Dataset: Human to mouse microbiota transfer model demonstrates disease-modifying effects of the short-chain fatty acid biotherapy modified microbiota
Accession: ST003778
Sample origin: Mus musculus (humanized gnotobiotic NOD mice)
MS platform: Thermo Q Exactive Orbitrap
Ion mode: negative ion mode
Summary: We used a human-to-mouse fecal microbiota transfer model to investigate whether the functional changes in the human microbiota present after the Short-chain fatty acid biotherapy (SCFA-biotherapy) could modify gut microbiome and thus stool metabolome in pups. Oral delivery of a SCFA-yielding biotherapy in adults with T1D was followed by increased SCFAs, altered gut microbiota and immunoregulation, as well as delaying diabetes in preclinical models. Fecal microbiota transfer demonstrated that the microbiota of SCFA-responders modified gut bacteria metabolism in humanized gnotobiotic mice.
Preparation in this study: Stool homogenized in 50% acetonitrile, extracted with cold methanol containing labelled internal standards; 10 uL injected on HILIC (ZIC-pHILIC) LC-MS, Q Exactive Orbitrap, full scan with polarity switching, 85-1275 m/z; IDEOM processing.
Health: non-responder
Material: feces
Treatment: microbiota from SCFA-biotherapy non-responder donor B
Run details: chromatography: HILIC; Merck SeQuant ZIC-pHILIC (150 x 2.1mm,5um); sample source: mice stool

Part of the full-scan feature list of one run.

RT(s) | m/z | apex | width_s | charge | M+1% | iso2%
543 | 232.1186 | 7.4e5 | 41 | - | - | -
543 | 232.0284 | 7.1e5 | 46 | - | - | -
543 | 207.1023 | 7.0e5 | 21 | - | - | -
543 | 207.0873 | 6.4e5 | 25 | - | - | -
543 | 329.6566 | 4.3e5 | 20 | - | - | -
543 | 228.1349 | 3.7e5 | 16 | - | - | -
543 | 170.0459 | 3.0e5 | 5 | - | - | -
543 | 363.0728 | 2.7e5 | 8 | - | - | -
544 | 330.6157 | 1.0e6 | 21 | - | - | -
544 | 184.0436 | 8.7e5 | 20 | - | - | -
544 | 276.1014 | 4.6e5 | 28 | - | - | -
544 | 381.1656 | 4.3e5 | 7 | - | - | -
544 | 365.1235 | 4.2e5 | 17 | - | - | -
544 | 203.0928 | 3.1e5 | 70 | - | - | -
544 | 140.0353 | 2.9e5 | 21 | - | - | -
545 | 294.1459 | 6.0e5 | 15 | - | - | -
545 | 197.0818 | 3.2e5 | 23 | - | - | -
546 | 283.0642 | 2.7e6 | 63 | - | - | -
546 | 267.1096 | 1.1e6 | 14 | - | - | -
546 | 130.0508 | 7.9e5 | 34 | - | - | -
546 | 230.0292 | 5.4e5 | 18 | - | - | -
546 | 150.0420 | 3.5e5 | 19 | - | - | -
546 | 392.1461 | 2.8e5 | 9 | - | - | -
547 | 239.0407 | 1.8e6 | 16 | - | - | -
547 | 87.0449 | 1.1e6 | 11 | - | - | -
547 | 660.3203 | 6.8e5 | 15 | - | - | -
547 | 379.1635 | 5.9e5 | 15 | - | - | -
547 | 355.0871 | 5.0e5 | 13 | - | - | -
547 | 374.1565 | 4.2e5 | 28 | - | - | -
547 | 357.0991 | 3.9e5 | 24 | - | - | -
547 | 217.1084 | 3.6e5 | 11 | - | - | -
547 | 90.9712 | 3.5e5 | 9 | - | - | -
547 | 180.0481 | 3.0e5 | 14 | - | - | -
547 | 280.0943 | 2.9e5 | 12 | - | - | -
548 | 330.1145 | 2.5e6 | 21 | - | - | -
548 | 177.0275 | 1.6e6 | 13 | - | - | -
548 | 297.0363 | 3.5e5 | 5 | - | - | -
548 | 333.0284 | 3.4e5 | 21 | - | - | -
549 | 177.0563 | 2.2e6 | 15 | - | - | -
549 | 177.0194 | 1.3e6 | 12 | - | - | -
549 | 177.0657 | 9.4e5 | 11 | - | - | -
549 | 833.8772 | 8.5e5 | 15 | - | - | -
549 | 221.0126 | 7.9e5 | 15 | - | - | -
549 | 314.1232 | 5.8e5 | 28 | - | - | -
549 | 219.7403 | 5.5e5 | 20 | - | - | -
549 | 178.0871 | 3.7e5 | 15 | - | - | -
549 | 187.0724 | 3.2e5 | 11 | - | - | -
549 | 177.1036 | 3.0e5 | 5 | - | - | -
549 | 240.0988 | 2.8e5 | 38 | - | - | -
549 | 447.1132 | 2.6e5 | 6 | - | - | -
550 | 266.1030 | 1.1e6 | 32 | - | - | -
550 | 148.0768 | 1.0e6 | 15 | - | - | -
550 | 347.1243 | 8.3e5 | 22 | - | - | -
550 | 256.1302 | 7.7e5 | 15 | - | - | -
550 | 120.0453 | 5.4e5 | 15 | - | - | -
550 | 209.0819 | 4.7e5 | 15 | - | - | -
550 | 343.0712 | 3.7e5 | 18 | - | - | -
550 | 366.1193 | 3.7e5 | 55 | - | - | -
550 | 523.1456 | 3.2e5 | 11 | - | - | -
550 | 399.1419 | 3.0e5 | 38 | - | - | -
550 | 228.0515 | 2.8e5 | 15 | - | - | -
551 | 178.0180 | 7.8e5 | 13 | - | - | -
551 | 283.5656 | 7.5e5 | 17 | - | - | -
551 | 291.0543 | 6.4e5 | 14 | - | - | -
551 | 809.3961 | 5.2e5 | 15 | - | - | -
551 | 269.1503 | 4.2e5 | 15 | - | - | -
551 | 85.0293 | 3.7e5 | 65 | - | - | -
551 | 398.1444 | 2.6e5 | 7 | - | - | -
552 | 211.0282 | 9.9e5 | 14 | - | - | -
552 | 156.0303 | 7.4e5 | 16 | - | - | -
552 | 557.1654 | 3.2e5 | 32 | - | - | -
553 | 191.0560 | 1.8e6 | 30 | - | - | -
553 | 268.0591 | 1.6e6 | 15 | 2 | 27 | -
553 | 234.0627 | 1.6e6 | 17 | - | - | -
553 | 377.1560 | 1.1e6 | 38 | - | - | -
553 | 205.0353 | 9.2e5 | 17 | - | - | -
553 | 270.0709 | 8.9e5 | 14 | - | - | -
553 | 603.2516 | 4.4e5 | 21 | - | - | -
553 | 404.1941 | 1.9e6 | 18 | 1 | 26 | -
553 | 537.1242 | 1.8e6 | 16 | 1 | 31 | -
553 | 191.0019 | 1.0e6 | 13 | - | - | -
553 | 348.1288 | 4.0e5 | 80 | - | - | -
553 | 115.0587 | 2.8e5 | 14 | - | - | -
553 | 97.0293 | 2.8e5 | 23 | - | - | -
554 | 834.3767 | 5.0e5 | 27 | 2 | 66 | -
554 | 232.0643 | 2.8e5 | 11 | - | - | -
554 | 219.1753 | 2.6e5 | 19 | - | - | -
555 | 344.1823 | 5.9e5 | 75 | - | - | -
555 | 269.4619 | 5.3e5 | 21 | - | - | -
555 | 384.1296 | 3.8e5 | 31 | - | - | -
555 | 167.0018 | 3.6e5 | 10 | - | - | -
555 | 248.0786 | 3.5e5 | 11 | - | - | -
555 | 284.1261 | 3.0e5 | 17 | - | - | -
555 | 216.0777 | 2.8e5 | 7 | - | - | -
555 | 317.0865 | 2.6e5 | 16 | - | - | -
556 | 175.0247 | 1.6e6 | 15 | - | - | -
556 | 144.0665 | 1.1e6 | 38 | - | - | -
556 | 307.0496 | 1.1e6 | 15 | - | - | -
556 | 404.6961 | 7.5e5 | 15 | 2 | 63 | -
556 | 138.0560 | 7.5e5 | 25 | - | - | -
